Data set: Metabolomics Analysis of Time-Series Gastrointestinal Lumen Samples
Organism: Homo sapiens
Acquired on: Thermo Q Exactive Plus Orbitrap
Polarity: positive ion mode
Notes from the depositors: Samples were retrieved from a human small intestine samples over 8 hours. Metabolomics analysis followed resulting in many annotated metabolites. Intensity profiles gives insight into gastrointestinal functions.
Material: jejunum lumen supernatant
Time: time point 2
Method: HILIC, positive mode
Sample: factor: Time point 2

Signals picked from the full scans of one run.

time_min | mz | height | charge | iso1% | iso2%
1.41 | 163.148 | 5.8e5 | - | - | -
1.41 | 181.159 | 5.6e5 | - | - | -
1.41 | 227.164 | 4.0e5 | - | - | -
1.41 | 72.311 | 3.2e5 | - | - | -
1.41 | 227.178 | 3.0e5 | - | - | -
1.41 | 209.154 | 2.9e5 | - | - | -
1.41 | 288.229 | 2.8e5 | - | - | -
1.41 | 282.147 | 2.7e5 | - | - | -
1.41 | 124.112 | 2.3e5 | - | - | -
1.41 | 173.133 | 2.2e5 | - | - | -
1.41 | 72.312 | 2.0e5 | - | - | -
1.41 | 317.280 | 2.0e5 | - | - | -
1.41 | 61.297 | 1.6e5 | - | - | -
1.41 | 91.054 | 1.5e5 | - | - | -
1.41 | 302.245 | 1.4e5 | - | - | -
1.41 | 191.143 | 1.3e5 | - | - | -
1.41 | 79.054 | 1.3e5 | - | - | -
1.42 | 249.087 | 4.6e5 | - | - | -
1.42 | 80.050 | 2.7e5 | - | - | -
1.42 | 189.055 | 1.7e5 | - | - | -
1.43 | 152.071 | 1.4e6 | - | - | -
1.43 | 288.108 | 2.8e5 | - | - | -
1.43 | 316.140 | 2.6e5 | - | - | -
1.43 | 166.087 | 2.4e5 | - | - | -
1.44 | 223.058 | 1.2e6 | - | - | -
1.44 | 214.034 | 6.3e5 | - | - | -
1.44 | 81.034 | 4.6e5 | - | - | -
1.44 | 273.088 | 4.5e5 | 1 | 14 | -
1.44 | 272.131 | 2.8e5 | - | - | -
1.44 | 193.098 | 2.1e5 | - | - | -
1.45 | 116.017 | 1.9e5 | - | - | -
1.47 | 184.170 | 6.4e5 | - | - | -
1.47 | 166.159 | 5.0e5 | - | - | -
1.47 | 149.133 | 2.3e5 | - | - | -
1.47 | 167.143 | 1.8e5 | - | - | -
1.47 | 174.149 | 3.7e5 | - | - | -
1.47 | 119.061 | 2.0e5 | - | - | -
1.48 | 74.097 | 2.1e6 | - | - | -
1.48 | 138.055 | 4.6e5 | - | - | -
1.48 | 257.223 | 2.6e5 | - | - | -
1.49 | 243.090 | 1.4e6 | 1 | 13 | 27
1.49 | 481.401 | 1.8e5 | - | - | -
1.49 | 328.233 | 1.7e5 | - | - | -
1.49 | 130.087 | 1.5e5 | - | - | -
1.49 | 158.118 | 1.4e5 | - | - | -
1.49 | 306.159 | 8.2e5 | - | - | -
1.49 | 308.156 | 2.9e5 | - | - | -
1.49 | 211.095 | 1.7e5 | - | - | -
1.50 | 180.139 | 4.0e5 | - | - | -
1.50 | 153.128 | 2.4e5 | - | - | -
1.51 | 170.154 | 9.0e5 | - | - | -
1.51 | 152.071 | 7.9e5 | - | - | -
1.51 | 214.150 | 4.8e5 | - | - | -
1.51 | 209.139 | 3.7e5 | - | - | -
1.51 | 135.117 | 3.7e5 | - | - | -
1.51 | 234.076 | 3.5e5 | - | - | -
1.51 | 277.082 | 3.3e5 | - | - | -
1.51 | 193.098 | 2.0e5 | - | - | -
1.51 | 322.140 | 1.9e5 | - | - | -
1.51 | 150.092 | 1.8e5 | - | - | -
1.51 | 197.129 | 1.6e5 | - | - | -
1.51 | 132.102 | 1.4e5 | - | - | -
1.51 | 186.113 | 1.4e5 | - | - | -
1.51 | 439.354 | 1.4e6 | - | - | -
1.51 | 398.291 | 1.3e6 | - | - | -
1.51 | 137.071 | 9.1e5 | - | - | -
1.51 | 243.207 | 8.4e5 | - | - | -
1.51 | 195.113 | 4.8e5 | - | - | -
1.51 | 156.139 | 4.3e5 | - | - | -
1.51 | 238.165 | 3.8e5 | - | - | -
1.51 | 207.113 | 3.4e5 | - | - | -
1.51 | 217.050 | 2.4e5 | - | - | -
1.51 | 121.101 | 1.9e5 | - | - | -
1.52 | 425.338 | 1.4e6 | - | - | -
1.52 | 258.171 | 7.4e5 | - | - | -
1.52 | 303.228 | 6.6e5 | - | - | -
1.52 | 138.092 | 6.2e5 | - | - | -
1.52 | 298.129 | 4.7e5 | - | - | -
1.52 | 384.275 | 4.6e5 | - | - | -
1.52 | 270.098 | 3.1e5 | - | - | -
1.52 | 190.086 | 2.3e5 | - | - | -
1.52 | 240.160 | 2.2e5 | - | - | -
1.52 | 414.140 | 2.0e5 | - | - | -
1.52 | 442.172 | 1.8e5 | - | - | -
1.52 | 165.113 | 1.7e5 | - | - | -
1.52 | 447.347 | 1.6e5 | - | - | -
1.52 | 139.112 | 1.5e5 | - | - | -
1.52 | 139.087 | 1.4e5 | - | - | -
1.52 | 280.153 | 1.4e5 | - | - | -
1.53 | 96.049 | 7.7e5 | - | - | -
1.53 | 151.087 | 6.6e5 | - | - | -
1.53 | 180.102 | 3.0e5 | - | - | -
1.53 | 370.260 | 2.4e5 | - | - | -
1.53 | 255.207 | 1.9e5 | - | - | -
1.53 | 154.123 | 1.4e5 | - | - | -
1.54 | 144.102 | 2.0e6 | - | - | -
1.54 | 124.112 | 1.7e6 | - | - | -
1.54 | 153.091 | 1.2e6 | - | - | -
1.54 | 96.062 | 1.1e6 | - | - | -
1.54 | 96.047 | 1.0e6 | - | - | -
1.54 | 155.118 | 7.9e5 | - | - | -
1.54 | 125.096 | 7.8e5 | - | - | -
1.54 | 107.086 | 6.9e5 | - | - | -
1.54 | 411.322 | 6.6e5 | - | - | -
1.54 | 126.092 | 4.8e5 | - | - | -
1.54 | 301.094 | 4.6e5 | - | - | -
1.54 | 133.076 | 4.2e5 | - | - | -
1.54 | 79.054 | 3.7e5 | - | - | -
1.54 | 96.026 | 3.6e5 | - | - | -
1.54 | 116.144 | 2.5e5 | - | - | -
1.54 | 91.054 | 1.5e5 | - | - | -
1.54 | 171.102 | 1.4e5 | - | - | -
1.55 | 102.128 | 1.5e6 | - | - | -
1.55 | 206.081 | 2.4e5 | - | - | -
1.55 | 397.307 | 1.2e6 | 1 | 26 | -
1.55 | 88.112 | 1.1e6 | - | - | -
1.55 | 437.299 | 2.0e5 | - | - | -
1.56 | 337.115 | 2.0e6 | - | - | -
1.56 | 81.034 | 6.2e5 | - | - | -
1.56 | 215.116 | 3.8e5 | - | - | -
1.56 | 126.055 | 2.8e5 | - | - | -
1.56 | 187.085 | 2.8e5 | - | - | -
1.56 | 240.181 | 1.5e5 | - | - | -
1.57 | 200.103 | 1.2e6 | - | - | -
1.57 | 123.100 | 9.3e5 | - | - | -
1.57 | 97.029 | 5.3e5 | - | - | -
1.57 | 166.087 | 3.3e5 | - | - | -
1.57 | 73.040 | 1.8e5 | - | - | -
1.58 | 60.045 | 1.4e6 | - | - | -
1.58 | 86.060 | 5.8e5 | - | - | -
1.58 | 84.081 | 2.4e5 | - | - | -
1.59 | 111.055 | 1.9e6 | 1 | 6 | -
1.61 | 152.071 | 2.8e5 | - | - | -
1.61 | 101.073 | 6.5e5 | - | - | -
1.61 | 297.254 | 2.0e5 | - | - | -
1.61 | 103.956 | 1.4e5 | - | - | -
1.61 | 145.134 | 1.4e5 | - | - | -
1.62 | 108.081 | 5.6e5 | - | - | -
1.62 | 437.411 | 2.1e5 | 1 | 22 | -
1.62 | 295.239 | 1.4e5 | - | - | -
1.62 | 77.039 | 1.7e6 | - | - | -
1.62 | 214.145 | 6.0e5 | - | - | -
1.62 | 181.097 | 2.5e5 | - | - | -
1.63 | 162.113 | 2.2e5 | - | - | -
1.63 | 72.081 | 2.2e5 | - | - | -
1.63 | 146.118 | 1.4e5 | - | - | -
1.64 | 74.097 | 2.1e6 | - | - | -
1.64 | 181.072 | 6.3e5 | - | - | -
1.64 | 166.087 | 2.8e5 | - | - | -
1.65 | 89.060 | 7.7e5 | - | - | -
1.65 | 177.112 | 6.3e5 | - | - | -
1.65 | 217.105 | 1.4e5 | - | - | -
1.66 | 77.039 | 1.5e6 | - | - | -
1.66 | 133.086 | 1.0e6 | 1 | 4 | -
1.66 | 60.045 | 6.6e5 | - | - | -
1.66 | 168.102 | 2.3e5 | - | - | -
1.66 | 166.098 | 1.7e5 | - | - | -
1.66 | 214.067 | 1.4e5 | - | - | -
1.67 | 88.112 | 9.3e5 | - | - | -
1.67 | 326.379 | 6.3e5 | 1 | 26 | -
1.68 | 74.097 | 2.3e6 | - | - | -
1.68 | 189.087 | 1.5e5 | - | - | -
1.69 | 79.021 | 8.5e5 | - | - | -
1.69 | 383.291 | 2.6e5 | - | - | -
1.70 | 77.039 | 1.6e6 | - | - | -
1.70 | 123.100 | 9.0e5 | - | - | -
1.70 | 284.207 | 5.0e5 | - | - | -
1.70 | 227.184 | 1.5e5 | - | - | -
1.71 | 88.112 | 8.9e5 | - | - | -
1.71 | 244.118 | 2.0e5 | - | - | -
1.72 | 173.079 | 1.7e6 | 1 | 8 | -
1.72 | 133.086 | 8.3e5 | - | - | -
1.72 | 107.070 | 2.7e5 | - | - | -
1.72 | 89.060 | 1.8e6 | 1 | 6 | -
1.72 | 240.161 | 2.6e5 | - | - | -
1.72 | 200.074 | 1.8e5 | - | - | -
1.72 | 182.139 | 1.7e5 | - | - | -
1.73 | 88.112 | 8.9e5 | - | - | -
1.73 | 60.045 | 8.3e5 | - | - | -
1.73 | 312.156 | 2.8e5 | - | - | -
1.73 | 109.029 | 1.8e5 | - | - | -
1.73 | 149.071 | 1.7e5 | - | - | -
1.73 | 77.039 | 1.5e6 | - | - | -
1.73 | 102.128 | 1.5e6 | - | - | -
1.73 | 198.177 | 2.6e5 | - | - | -
1.73 | 206.081 | 1.5e5 | - | - | -
1.74 | 300.202 | 2.0e6 | 1 | 16 | -
1.74 | 283.176 | 6.0e5 | 1 | 14 | -
1.74 | 130.087 | 2.1e5 | - | - | -
1.74 | 142.123 | 1.8e5 | - | - | -
1.74 | 170.118 | 1.4e6 | 1 | 10 | -
1.74 | 188.128 | 6.5e5 | 1 | 13 | -
1.74 | 214.035 | 4.4e5 | - | - | -
1.74 | 210.110 | 3.6e5 | - | - | -
1.74 | 360.363 | 2.1e5 | - | - | -
1.74 | 150.092 | 1.9e5 | - | - | -
1.75 | 233.186 | 8.7e5 | 1 | 11 | -
1.75 | 214.149 | 6.1e5 | - | - | -
1.75 | 368.426 | 2.5e5 | 1 | 37 | -
1.75 | 208.097 | 1.4e5 | - | - | -
